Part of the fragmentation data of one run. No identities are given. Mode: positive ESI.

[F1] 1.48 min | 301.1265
mz = np.array([70.0654, 84.0806, 91.8672, 206.8874, 224.8979, 301.1253])
intensity = np.array([124, 64, 106, 176, 211, 1000])

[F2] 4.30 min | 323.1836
mz = np.array([82.0898, 123.0437, 272.1292, 305.1725, 323.1825])
intensity = np.array([47, 79, 63, 136, 1000])

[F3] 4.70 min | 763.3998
mz = np.array([154.0839, 251.1368, 318.2147, 364.2207, 438.1634, 463.2888, 505.2446, 533.2383, 551.2463, 763.3991])
intensity = np.array([156, 705, 262, 1000, 187, 984, 134, 156, 176, 153])

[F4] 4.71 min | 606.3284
mz = np.array([86.0966, 227.1178, 255.1128, 256.1168, 283.1077, 284.1107, 380.1606, 381.1617, 465.2494, 493.2440])
intensity = np.array([86, 208, 992, 76, 1000, 81, 607, 57, 33, 41])

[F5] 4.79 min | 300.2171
mz = np.array([118.8702, 122.9971, 255.1331, 256.1368])
intensity = np.array([60, 63, 1000, 797])

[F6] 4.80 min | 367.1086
mz = np.array([208.0907, 239.0716, 243.0021, 247.1277, 254.0966, 255.1331, 282.0907, 299.1227, 338.1148, 344.0892])
intensity = np.array([118, 103, 69, 70, 449, 223, 102, 1000, 71, 91])

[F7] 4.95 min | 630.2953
mz = np.array([70.0654, 159.0917, 183.1491, 188.0731, 211.1460, 265.0778, 285.1282, 313.1222, 407.7447, 627.4017])
intensity = np.array([1000, 44, 35, 142, 38, 35, 41, 205, 32, 36])

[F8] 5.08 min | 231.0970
mz = np.array([57.0704, 62.0605, 62.9822, 84.9597, 86.0966, 143.0048, 148.0865, 208.9425, 212.2370, 231.0966])
intensity = np.array([100, 124, 98, 66, 78, 65, 89, 89, 91, 1000])

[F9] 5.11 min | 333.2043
mz = np.array([239.0232, 268.0388, 269.0469, 274.0525, 291.1270, 295.0262, 295.0846, 307.1575, 313.0944, 333.2043])
intensity = np.array([174, 1000, 280, 449, 302, 193, 287, 420, 198, 609])

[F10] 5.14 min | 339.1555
mz = np.array([62.9821, 85.9015, 94.8830, 94.9554, 100.1242, 209.0778, 245.0263, 263.3178, 297.0196, 339.1529])
intensity = np.array([1000, 48, 53, 54, 59, 67, 59, 62, 59, 528])

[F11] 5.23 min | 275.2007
mz = np.array([81.0700, 88.0757, 91.0543, 105.0701, 106.0863, 119.0851, 133.1020, 147.1169, 257.1898, 275.2007])
intensity = np.array([176, 195, 166, 208, 235, 162, 162, 254, 142, 1000])

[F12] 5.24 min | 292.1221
mz = np.array([56.9652, 95.0494, 147.1167, 173.8351, 225.1154, 243.1268, 261.1378, 269.1059, 287.1166, 288.1208])
intensity = np.array([67, 27, 29, 29, 62, 427, 183, 375, 1000, 60])

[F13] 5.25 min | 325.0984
mz = np.array([55.9347, 64.9777, 91.8660, 122.9918, 123.0428, 127.0755, 240.0807, 246.0139, 257.1122, 258.0918])
intensity = np.array([77, 115, 91, 76, 129, 71, 121, 76, 1000, 104])

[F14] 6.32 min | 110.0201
mz = np.array([67.0546, 69.9342, 72.9375, 77.9990, 81.0700, 87.0041, 88.0042, 90.9478, 96.0093, 97.0095])
intensity = np.array([65, 41, 31, 179, 30, 1000, 89, 26, 71, 44])

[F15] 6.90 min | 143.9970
mz = np.array([56.9653, 62.9296, 70.0130, 79.0181, 84.9598, 88.0232, 103.9556, 120.9649, 121.9662, 122.0193])
intensity = np.array([113, 160, 208, 692, 632, 301, 123, 110, 1000, 802])

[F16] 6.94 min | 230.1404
mz = np.array([108.0085, 124.0871, 148.0868, 191.8927, 230.1403])
intensity = np.array([59, 93, 104, 74, 1000])

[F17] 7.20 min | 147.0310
mz = np.array([64.9276, 97.0078, 105.9539, 122.0194, 123.9644, 124.0150, 130.0290, 142.0254, 147.0307])
intensity = np.array([85, 32, 34, 40, 398, 1000, 26, 108, 42])

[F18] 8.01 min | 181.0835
mz = np.array([56.9654, 57.9354, 98.9613, 116.9720, 123.0416, 123.0809, 139.9879, 140.0684, 148.9600, 181.0838])
intensity = np.array([37, 59, 66, 1000, 115, 72, 257, 66, 50, 76])

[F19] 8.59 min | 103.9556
mz = np.array([58.0656, 60.0812, 62.9295, 86.9436])
intensity = np.array([108, 81, 1000, 55])

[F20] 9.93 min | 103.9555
mz = np.array([62.9295, 95.0488])
intensity = np.array([1000, 52])

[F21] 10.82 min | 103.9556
mz = np.array([62.9294, 92.9723, 95.0489])
intensity = np.array([1000, 49, 59])

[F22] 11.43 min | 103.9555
mz = np.array([60.0473, 62.9295, 77.7071, 85.3514, 85.4426, 97.6187])
intensity = np.array([44, 1000, 58, 41, 50, 48])

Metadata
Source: Pseudomonas psychrophila
Acquired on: Q Exactive
Preparation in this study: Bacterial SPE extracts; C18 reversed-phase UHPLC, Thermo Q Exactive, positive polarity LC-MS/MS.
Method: C18 RP, positive, Q Exactive
Project: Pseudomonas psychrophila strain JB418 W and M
